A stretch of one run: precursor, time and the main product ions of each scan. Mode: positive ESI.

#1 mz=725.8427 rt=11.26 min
mz	I [%]
725.8425	100
409.2746	3
438.2963	2
467.3162	2
496.3411	2
685.4475	2
621.4300	2
380.2520	2
389.2568	2
467.8181	2

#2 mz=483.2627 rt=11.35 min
mz	I [%]
123.0440	100
237.1125	59
209.0812	54
181.0861	50
193.0874	38
483.2643	37
137.0589	36
235.1348	34
251.1292	33
195.1022	33

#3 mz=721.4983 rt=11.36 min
mz	I [%]
721.4982	100
438.2927	21
467.3165	18
496.3368	16
409.2735	15
447.3018	12
389.2599	11
525.3598	10
380.2540	10
197.0835	9

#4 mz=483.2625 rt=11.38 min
mz	I [%]
123.0434	100
195.1033	64
235.1344	44
137.0591	43
177.0901	41
197.0820	40
255.1246	38
237.1135	38
181.0866	37
351.1838	36

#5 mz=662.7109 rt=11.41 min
mz	I [%]
662.7092	100
329.1625	14
123.0436	13
255.1252	11
197.0828	10
181.0876	9
237.1144	8
137.0615	7
209.0819	6
341.1652	6

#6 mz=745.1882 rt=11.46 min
mz	I [%]
745.1869	100
743.2589	8
743.5099	7
743.0098	4
438.2927	3
496.3389	2
123.0430	2
467.3170	2
409.2722	2
389.2551	2

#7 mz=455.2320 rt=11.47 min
mz	I [%]
123.0441	100
209.0805	61
137.0591	56
267.1236	48
223.0959	41
193.0873	39
181.0856	36
269.1414	32
255.1247	31
237.1127	29

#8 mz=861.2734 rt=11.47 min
mz	I [%]
861.2731	100
467.3145	4
525.3583	3
554.3797	2
438.2945	2
496.8421	2
496.3331	2
380.2522	2
612.4241	2
583.9030	2

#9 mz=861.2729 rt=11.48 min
mz	I [%]
861.2726	100
438.2942	3
554.3799	3
467.3173	3
525.3558	3
496.3362	2
467.8203	2
583.3992	2
612.4218	2
409.2718	2

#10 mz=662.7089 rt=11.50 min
mz	I [%]
662.7072	100
329.1613	22
123.0437	13
197.0818	12
137.0598	11
341.1621	9
181.0858	8
343.1773	8
195.1007	8
255.1238	7

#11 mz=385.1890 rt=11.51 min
mz	I [%]
255.1243	100
123.0441	68
183.0645	56
181.0881	41
197.0805	31
137.0601	23
121.0642	23
385.1906	16
193.0849	16
237.1123	14

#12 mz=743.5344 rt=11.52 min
mz	I [%]
438.2953	100
467.3148	98
409.2720	73
737.5118	69
554.3784	58
496.3370	55
467.8170	53
117.0922	47
621.4264	45
505.3393	44

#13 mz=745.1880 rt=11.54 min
mz	I [%]
745.1876	100
496.3362	3
409.2726	2
438.2955	2
525.3575	2
467.3160	2
743.5116	2
554.3790	2
380.2538	2
447.3015	2

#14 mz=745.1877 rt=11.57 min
mz	I [%]
745.1876	100
467.3134	2
409.2733	2
380.2507	2
438.2929	2
438.7951	2
737.5130	2
743.2578	1
389.2560	1
197.0815	1

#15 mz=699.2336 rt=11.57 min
mz	I [%]
699.2337	100
123.0441	16
329.1613	10
197.0798	8
137.0583	8
195.1005	7
237.1123	7
341.1628	6
181.0861	6
209.0819	6

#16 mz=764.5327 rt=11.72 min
mz	I [%]
764.5326	100
438.2950	4
467.3122	3
123.0441	2
525.3560	2
496.3361	2
409.2758	2
746.7609	2
137.0593	2
380.2529	2

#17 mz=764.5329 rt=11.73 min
mz	I [%]
764.5314	100
329.1575	2
409.2737	2
496.3360	2
380.2480	2
525.3564	2
467.3136	2
438.2907	2
255.1227	2
447.2967	2

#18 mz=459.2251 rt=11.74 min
mz	I [%]
123.0440	100
255.1242	61
197.0812	52
137.0588	52
181.0854	44
269.1399	40
457.3530	30
183.0645	30
165.0525	29
193.0848	29

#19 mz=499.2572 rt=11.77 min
mz	I [%]
123.0431	100
181.0861	53
255.1223	41
237.1119	39
197.0813	36
209.0810	32
223.0979	31
193.0866	28
295.1542	27
253.1075	27

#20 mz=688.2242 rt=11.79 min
mz	I [%]
688.2230	100
329.1617	21
685.4431	18
123.0436	16
255.1253	14
313.1659	12
686.4454	11
181.0866	11
385.1905	10
381.1960	9

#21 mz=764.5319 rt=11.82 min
mz	I [%]
764.5320	100
409.2708	2
438.2940	2
467.3144	2
496.3341	2
525.3536	1
737.5111	1
380.2487	1
467.8116	1
583.3980	1

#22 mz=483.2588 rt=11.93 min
mz	I [%]
123.0429	100
237.1133	72
181.0860	66
251.1279	50
483.2599	50
137.0590	49
481.2433	47
235.1317	45
195.1009	44
193.0836	44

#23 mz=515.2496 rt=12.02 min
mz	I [%]
123.0424	100
181.0853	58
255.1217	51
197.0801	48
209.0803	44
253.1083	42
137.0579	40
195.0998	35
237.1111	34
121.0621	32

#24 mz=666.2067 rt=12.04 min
mz	I [%]
666.2065	100
123.0426	19
329.1609	15
137.0574	12
195.1004	12
237.1122	11
255.1207	11
193.0863	9
181.0868	8
496.3319	8

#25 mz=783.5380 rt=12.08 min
mz	I [%]
783.5390	100
525.3525	3
181.0855	2
211.0964	2
438.2861	2
137.0579	2
496.3315	2
467.3134	2
195.1003	2
438.7910	2

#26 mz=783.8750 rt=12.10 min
mz	I [%]
783.8734	100
181.0849	2
438.2881	2
255.1224	2
467.3085	2
123.0430	2
554.3719	2
409.2672	2
380.2501	2
237.1125	1

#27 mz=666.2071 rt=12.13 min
mz	I [%]
666.2041	100
123.0418	15
329.1577	9
197.0792	9
137.0572	9
237.1112	8
211.0942	8
255.1216	8
181.0843	7
251.1286	6

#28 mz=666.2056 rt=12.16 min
mz	I [%]
666.2027	100
123.0428	13
197.0802	11
195.0999	9
137.0587	9
255.1166	8
341.1584	8
181.0847	7
329.1582	7
209.0794	6

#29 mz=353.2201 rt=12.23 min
mz	I [%]
230.1395	100
148.0882	59
231.1428	18
124.0879	15
149.0921	14
181.0847	13
123.0803	8
209.0762	7
258.8624	7
121.0597	6

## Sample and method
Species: Mus musculus
Instrument: maXis
Preparation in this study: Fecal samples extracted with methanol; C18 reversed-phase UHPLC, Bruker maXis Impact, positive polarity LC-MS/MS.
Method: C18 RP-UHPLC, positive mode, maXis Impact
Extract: methanol
Material: feces
Study: SEED Mouse Fecal
